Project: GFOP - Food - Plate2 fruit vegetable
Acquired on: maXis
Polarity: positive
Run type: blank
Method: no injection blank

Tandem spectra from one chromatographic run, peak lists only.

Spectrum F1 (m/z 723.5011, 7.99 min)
strong (>30%): 551.5042
medium (5-30%): 81.0700 148.9966 239.2357 313.2760 552.5081 575.5029 576.5167 596.4683 597.4879 599.5080 600.5110 601.5199 602.5281 721.4751 723.4906

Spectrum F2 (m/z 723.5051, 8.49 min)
strong (>30%): 148.9975 551.5051 552.5062
medium (5-30%): 95.0852 109.0999 239.2352 263.2367 313.2766 337.2767 553.5116 575.5026 595.4706 596.4804 597.4844 598.4899 599.5084 600.5099 601.5181 721.4805
weak (<5%): 121.1041 183.0324 261.2195 335.2575 465.2361 573.4835 574.4889 602.5285

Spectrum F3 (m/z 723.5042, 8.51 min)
strong (>30%): 148.9975 551.5035 552.5078 595.4714
medium (5-30%): 109.0992 135.1177 239.2380 263.2392 313.2731 549.4939 553.5145 573.4891 575.5046 596.4666 597.4828 598.4903 599.5001 600.5067 601.5184 602.5220 721.4916 723.4948
weak (<5%): 81.0695 123.1202 167.0046 183.0393 240.2392 335.2558

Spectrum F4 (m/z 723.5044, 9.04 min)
strong (>30%): 148.9984 551.5037 601.5182
medium (5-30%): 121.1025 123.1142 183.0423 239.2381 261.2223 313.2767 552.5073 553.5112 575.4985 576.5112 595.4705 596.4732 597.4859 598.4896 599.5046 600.5175 602.5273 721.4779
weak (<5%): 95.0859 167.0065 263.2361 335.2623 465.2361 552.4514 573.4929

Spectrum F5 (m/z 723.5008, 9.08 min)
strong (>30%): 148.9975 551.5031 552.5078 601.5196
medium (5-30%): 109.1020 135.1132 183.0434 239.2358 263.2291 313.2720 465.2437 553.5106 573.4868 575.4976 576.5045 577.5146 595.4703 596.4801 597.4883 598.4919 599.5020 600.5058 602.5251 721.4787 723.4951
weak (<5%): 167.0110 261.2194 467.2565

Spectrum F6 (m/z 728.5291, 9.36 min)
strong (>30%): 599.5044 601.5200 602.5237
medium (5-30%): 81.0716 148.9959 183.0414 261.2227 263.2362 267.2714 337.2784 341.3067 553.5085 600.5078 603.5286 725.5002
weak (<5%): 95.0842 109.1013 135.1133 239.2350 317.2473 335.2598 338.2827 604.5417 605.5392

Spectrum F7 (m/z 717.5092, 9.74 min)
strong (>30%): 573.4882 575.5022 576.5089
medium (5-30%): 148.9981 183.0434 239.2397 306.2816 313.2755 447.2939 551.5003 563.3805 574.4937 577.5237 595.4713 596.4726 597.4868 621.4763
weak (<5%): 85.0997 95.0854 117.0886 135.1156 137.1321 167.0069 186.1270 337.2672 389.2489 549.4907

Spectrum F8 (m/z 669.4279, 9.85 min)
strong (>30%): 575.5070 669.4308
medium (5-30%): 313.2730 573.4852 576.5106 646.4209 667.4126

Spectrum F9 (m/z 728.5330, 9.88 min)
strong (>30%): 599.5037 601.5176 602.5224
medium (5-30%): 148.9957 183.0430 261.2215 335.2561 341.3027 600.5068 603.5269 725.5032
weak (<5%): 95.0848 107.0849 123.1182 135.1163 149.1314 161.1326 263.2373 267.2669 317.2456 337.2737 553.5113 604.5341

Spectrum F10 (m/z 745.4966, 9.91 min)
strong (>30%): 148.9971 195.0027 601.5214
medium (5-30%): 184.0730 239.2372 337.2701 465.2344 467.2531 489.2503 551.5027 573.4833 575.5015 577.5187 578.5217 599.5115 600.5010 602.5259 603.5285 604.5502 605.5563 621.4865 622.4932 623.5022 624.5036 743.4636
weak (<5%): 167.0098 552.5092 574.4974

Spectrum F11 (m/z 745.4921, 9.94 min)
strong (>30%): 148.9973 195.0034 577.5212 601.5178 745.4896
medium (5-30%): 117.0901 239.2348 389.2499 447.2955 505.3315 551.5060 552.5058 563.3734 573.4860 575.5045 576.5063 578.5176 599.5065 602.5214 603.5389 604.5394 605.5544 621.4115 621.4835 622.4862 623.4947 624.5054 743.4628

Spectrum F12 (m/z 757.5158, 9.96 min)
strong (>30%): 184.0733 757.5212
medium (5-30%): 573.4832 575.5056 576.5094 755.4589
weak (<5%): 185.0788 629.5487

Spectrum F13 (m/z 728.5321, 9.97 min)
strong (>30%): 599.5023 601.5195 602.5247
medium (5-30%): 109.1002 135.1171 148.9969 183.0415 261.2198 263.2367 267.2698 335.2641 337.2749 341.3044 600.5046 603.5327 725.4992
weak (<5%): 95.0849 149.1323 155.0116 317.2465 604.5399 605.5466

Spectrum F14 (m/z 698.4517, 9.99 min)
strong (>30%): 573.4872 575.5034 698.4515
medium (5-30%): 183.0425 239.2367 261.2231 263.2378 313.2744 337.2739 574.4892 576.5076 599.5016
weak (<5%): 95.0847 109.0992 121.1010 123.1168 135.1169 155.0101 335.2585 577.5143 597.4857 598.4874 601.5226

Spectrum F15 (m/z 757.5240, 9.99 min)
strong (>30%): 184.0734 757.5232
medium (5-30%): 573.4860 574.4933 575.5035 576.5068 631.5630 755.4506
weak (<5%): 185.0782 337.1695 628.5425 629.5511

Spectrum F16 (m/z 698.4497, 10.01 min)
strong (>30%): 573.4879 575.5036
medium (5-30%): 183.0425 239.2367 263.2371 313.2765 337.2763 574.4890 576.5057 599.5010 698.4490
weak (<5%): 95.0854 109.1002 123.1166 135.1158 201.0515 261.2226 577.5186 597.4873 601.5183

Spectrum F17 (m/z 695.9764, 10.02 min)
strong (>30%): 573.4880 575.5050
medium (5-30%): 95.0852 137.1351 148.9942 175.1478 183.0415 239.2342 261.2182 263.2381 313.2743 337.2730 574.4914 597.4840 598.4909 599.5049 600.5007 675.4474
weak (<5%): 107.0858 120.9659 121.0984 135.1167 149.1299 151.1468 317.2508 576.5029 577.5144 595.4743

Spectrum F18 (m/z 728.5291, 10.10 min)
strong (>30%): 601.5193 602.5234
medium (5-30%): 148.9971 183.0413 261.2249 337.2757 341.3036 599.5042 600.5061 603.5308 604.5372 725.5049
weak (<5%): 81.0711 95.0852 109.1019 121.0999 123.1154 149.1334 163.1490 201.0539 263.2392 267.2698 335.2626 553.5170

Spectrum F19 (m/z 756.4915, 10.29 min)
strong (>30%): 184.0732 756.4933
medium (5-30%): 337.1650 573.4877 575.5027 576.5026 627.5333 628.5379 629.5434 753.5338
weak (<5%): 95.0843 109.0989 121.1014 148.9966 183.0357 263.2246 335.1554 335.2598 341.2002 574.4976 631.5627

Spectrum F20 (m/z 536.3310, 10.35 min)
strong (>30%): 203.0522 282.2819 309.1062 363.1729 365.1689
medium (5-30%): 336.8002 426.7992

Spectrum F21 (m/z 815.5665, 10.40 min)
strong (>30%): 184.0738 815.5600
medium (5-30%): 185.0750 575.5097 629.5673 631.5396 812.6088 813.6077
weak (<5%): 99.0795 175.1334 186.0791 233.1785 337.1015 389.2484 443.2546 447.2948 563.3847 627.5377 632.5708 679.4763 813.4507

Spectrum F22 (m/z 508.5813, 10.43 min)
strong (>30%): 508.5830
medium (5-30%): 506.5646

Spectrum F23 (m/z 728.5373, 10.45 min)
strong (>30%): 601.5201 602.5247
medium (5-30%): 109.1011 148.9973 183.0415 261.2212 341.3057 599.5024 600.5027 603.5295 604.5327 725.4941
weak (<5%): 95.0844 121.1014 123.1158 137.1321 155.0107 267.2715 317.2485 335.2555 337.2725 342.3047 577.5082

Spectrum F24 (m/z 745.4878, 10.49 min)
strong (>30%): 148.9975 195.0035 601.5204 602.5264 623.4989 745.4772
medium (5-30%): 167.0093 335.2570 341.3044 465.2343 471.2818 489.2448 551.4996 552.5046 573.4830 575.4982 576.5064 577.5221 578.5182 599.5061 600.5036 603.5332 605.5572 619.4747 621.4832 622.4919 624.5098 743.4594

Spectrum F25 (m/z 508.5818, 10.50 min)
strong (>30%): 508.5829
medium (5-30%): 506.5661

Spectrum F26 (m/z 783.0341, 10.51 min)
strong (>30%): 184.0737
weak (<5%): 185.0762

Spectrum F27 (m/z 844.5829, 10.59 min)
strong (>30%): 844.5809
medium (5-30%): 505.3334 575.5056
weak (<5%): 157.1232 175.1356 186.1268 313.1987 389.2558 447.2962 576.5104 621.4239 679.4537 737.4916 738.5045

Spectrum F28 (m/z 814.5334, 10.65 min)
strong (>30%): 814.5331
medium (5-30%): 184.0731 417.2494 475.2891
weak (<5%): 87.0439 124.0857 200.1175 229.1438 476.2947 533.3301 534.3369 575.5132 591.3766 629.5558 649.4136 765.4979 791.5272 792.0462 812.5943

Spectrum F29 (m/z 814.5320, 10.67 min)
strong (>30%): 814.5345
medium (5-30%): 184.0729
weak (<5%): 87.0440 185.0716 200.1228 206.1435 229.1408 261.1674 417.2435 475.2906 533.3242 575.5004 576.5031 591.3824 592.3717 627.5327 649.4109 765.5036 791.5264 792.0356 812.5618 812.6185

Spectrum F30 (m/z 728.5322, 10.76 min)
strong (>30%): 599.5017 601.5198 602.5203
medium (5-30%): 95.0854 148.9967 183.0416 261.2210 335.2582 341.3037 600.5039 603.5295 725.5046
weak (<5%): 109.1006 121.1051 135.1170 263.2403 267.2677 317.2457 337.2718 604.5422 605.5432
